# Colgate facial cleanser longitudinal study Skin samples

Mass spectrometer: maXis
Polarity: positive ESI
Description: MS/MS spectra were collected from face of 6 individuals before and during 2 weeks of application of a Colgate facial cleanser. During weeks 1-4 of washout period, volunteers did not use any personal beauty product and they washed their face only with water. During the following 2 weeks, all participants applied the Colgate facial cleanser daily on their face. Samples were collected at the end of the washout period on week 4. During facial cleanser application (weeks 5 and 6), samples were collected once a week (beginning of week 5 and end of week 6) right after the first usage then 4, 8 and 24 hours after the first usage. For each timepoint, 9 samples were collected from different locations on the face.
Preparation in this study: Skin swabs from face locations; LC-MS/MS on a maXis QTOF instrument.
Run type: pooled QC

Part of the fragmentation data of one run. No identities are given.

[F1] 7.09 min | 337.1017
# mz | int
337.102 | 100
271.116 | 22
277.107 | 5

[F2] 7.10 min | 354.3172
# mz | int
331.300 | 100
354.317 | 87
101.063 | 36
332.311 | 33
223.050 | 30
349.314 | 27
99.061 | 25
99.094 | 25
95.013 | 22
338.345 | 22
165.095 | 22
277.138 | 21
214.056 | 21
285.251 | 20
336.302 | 20
289.253 | 19
318.916 | 19
230.135 | 18
230.160 | 17
295.255 | 16
317.277 | 15
311.066 | 13

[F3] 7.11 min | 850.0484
# mz | int
808.002 | 100
850.054 | 34
675.984 | 28
809.001 | 27
655.970 | 10
319.943 | 8
523.970 | 8
543.964 | 7
810.003 | 7
248.923 | 7
832.588 | 7
162.006 | 6
401.236 | 6
807.892 | 6
299.930 | 6
378.333 | 6
570.221 | 6
408.980 | 6
297.929 | 5
676.967 | 5
227.923 | 5
564.007 | 5

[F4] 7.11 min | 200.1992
# mz | int
200.200 | 100
91.038 | 10

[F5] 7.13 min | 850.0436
# mz | int
808.010 | 100
809.007 | 22
563.966 | 16
543.958 | 14
675.996 | 12
317.939 | 10
431.949 | 9
810.030 | 9
274.988 | 8
811.032 | 7
482.023 | 7
234.972 | 6
324.926 | 6
228.911 | 6
245.940 | 6
328.978 | 6
236.962 | 5
254.964 | 5
744.991 | 5
460.992 | 5
388.983 | 5
299.919 | 5

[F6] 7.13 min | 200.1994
# mz | int
200.202 | 100
160.084 | 12

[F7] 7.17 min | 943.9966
# mz | int
693.086 | 100
577.934 | 80

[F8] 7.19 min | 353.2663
# mz | int
331.295 | 100
295.128 | 67
351.223 | 60
351.283 | 58
338.332 | 57
311.034 | 48
222.056 | 44
289.253 | 44
313.295 | 39
349.201 | 39
332.865 | 16
246.125 | 14

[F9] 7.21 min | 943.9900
# mz | int
943.993 | 100
175.131 | 18
422.749 | 14
614.043 | 13
572.963 | 12
815.013 | 8
503.289 | 7
274.049 | 4
274.146 | 4
274.248 | 3

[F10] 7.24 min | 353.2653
# mz | int
331.302 | 100
247.090 | 26
235.006 | 25
174.053 | 22
255.094 | 20
351.221 | 20
291.236 | 20
103.053 | 19
99.061 | 17
222.057 | 17
265.146 | 17
117.073 | 16
317.170 | 15
332.311 | 12
351.169 | 12
218.906 | 6

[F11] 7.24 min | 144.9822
# mz | int
144.980 | 100
121.966 | 50
103.956 | 21
131.967 | 9
85.042 | 6
122.968 | 4

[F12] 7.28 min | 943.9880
# mz | int
943.989 | 100
415.036 | 18
203.129 | 16
321.243 | 11
419.047 | 11
481.027 | 9
280.916 | 8
938.035 | 8
607.647 | 7
784.418 | 3

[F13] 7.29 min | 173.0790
# mz | int
173.080 | 100
131.931 | 15
133.933 | 10
170.149 | 3

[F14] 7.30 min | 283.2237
# mz | int
283.228 | 100
133.062 | 23
167.136 | 19
195.175 | 19
191.177 | 16
182.837 | 16
242.280 | 14
263.205 | 13
265.255 | 11
247.129 | 10
184.169 | 8
167.159 | 6

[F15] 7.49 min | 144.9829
# mz | int
121.966 | 100
144.981 | 98
103.956 | 13
131.959 | 12
122.973 | 5

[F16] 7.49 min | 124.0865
# mz | int
124.087 | 100
83.059 | 3

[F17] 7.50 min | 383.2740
# mz | int
309.205 | 100
365.329 | 87
381.339 | 66
349.346 | 65

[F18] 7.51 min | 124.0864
# mz | int
124.087 | 100
123.963 | 15
123.086 | 8
124.041 | 3

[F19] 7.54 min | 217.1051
# mz | int
189.047 | 100
143.032 | 96
148.983 | 47
175.956 | 35

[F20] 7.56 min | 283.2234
# mz | int
283.224 | 100
143.103 | 17
265.140 | 13
205.159 | 12
95.094 | 5

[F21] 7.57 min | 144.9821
# mz | int
121.966 | 100
144.981 | 88
103.956 | 17
131.963 | 11

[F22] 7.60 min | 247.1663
# mz | int
247.164 | 100
124.087 | 97
191.115 | 12
206.137 | 10
189.069 | 9
126.961 | 8
165.109 | 7

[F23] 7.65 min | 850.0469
# mz | int
808.001 | 100
850.056 | 36
695.998 | 24
808.999 | 22
675.974 | 17
340.914 | 10
225.927 | 9
236.957 | 9
256.968 | 8
325.270 | 8
523.945 | 8
810.986 | 8
401.975 | 8
259.989 | 7
161.036 | 7
791.099 | 7
238.964 | 6
656.006 | 6
230.923 | 6
720.065 | 6
531.028 | 6
543.975 | 6

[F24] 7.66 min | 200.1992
# mz | int
200.201 | 100
200.237 | 22
200.405 | 4

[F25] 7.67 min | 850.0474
# mz | int
807.996 | 100
675.988 | 36
809.002 | 22
338.041 | 12
341.944 | 11
388.989 | 11
236.953 | 11
561.984 | 11
318.932 | 10
104.992 | 10
175.991 | 10
320.923 | 10
254.928 | 9
245.938 | 8
374.729 | 8
470.955 | 8
368.989 | 7
471.966 | 7
228.909 | 7
592.011 | 7
355.961 | 7
500.993 | 7

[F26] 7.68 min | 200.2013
# mz | int
200.198 | 100
80.949 | 17
138.906 | 5

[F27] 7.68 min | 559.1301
# mz | int
559.130 | 100
373.095 | 35
301.068 | 9
299.060 | 9
375.099 | 8
298.091 | 7
371.106 | 7
208.031 | 7
207.028 | 6
197.115 | 5
372.105 | 5
223.075 | 5
357.058 | 5
198.861 | 5
402.849 | 5
226.039 | 5
374.111 | 4
480.969 | 4
301.153 | 4
284.048 | 3
355.066 | 3
266.014 | 3

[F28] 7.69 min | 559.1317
# mz | int
559.129 | 100
373.095 | 11
301.052 | 9
356.074 | 9
223.071 | 8
266.998 | 7
237.184 | 6
147.117 | 6
269.002 | 5
493.264 | 5
557.106 | 5
358.069 | 5
374.087 | 5
225.051 | 5
375.086 | 5
447.126 | 5
224.068 | 5
353.235 | 5
371.100 | 4
371.159 | 4
361.032 | 4
357.053 | 4

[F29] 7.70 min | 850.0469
# mz | int
807.998 | 100
850.051 | 72
809.016 | 28
675.979 | 23
809.992 | 16
233.977 | 10
337.118 | 9
676.045 | 8
299.923 | 7
471.957 | 7
276.966 | 6
319.937 | 6
410.966 | 6
806.702 | 6
808.100 | 6
462.986 | 6
549.760 | 6
676.994 | 6
236.953 | 6
635.990 | 6
655.971 | 6
693.988 | 6

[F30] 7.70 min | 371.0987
# mz | int
355.073 | 100
356.065 | 79
369.291 | 49
312.987 | 41
285.014 | 37
269.268 | 36
314.176 | 35
283.042 | 32
251.116 | 28
351.209 | 25
165.122 | 24
241.185 | 22
256.951 | 21
371.099 | 20
369.345 | 20
329.238 | 19
286.007 | 17
369.241 | 17
357.067 | 15
257.108 | 13
369.141 | 10
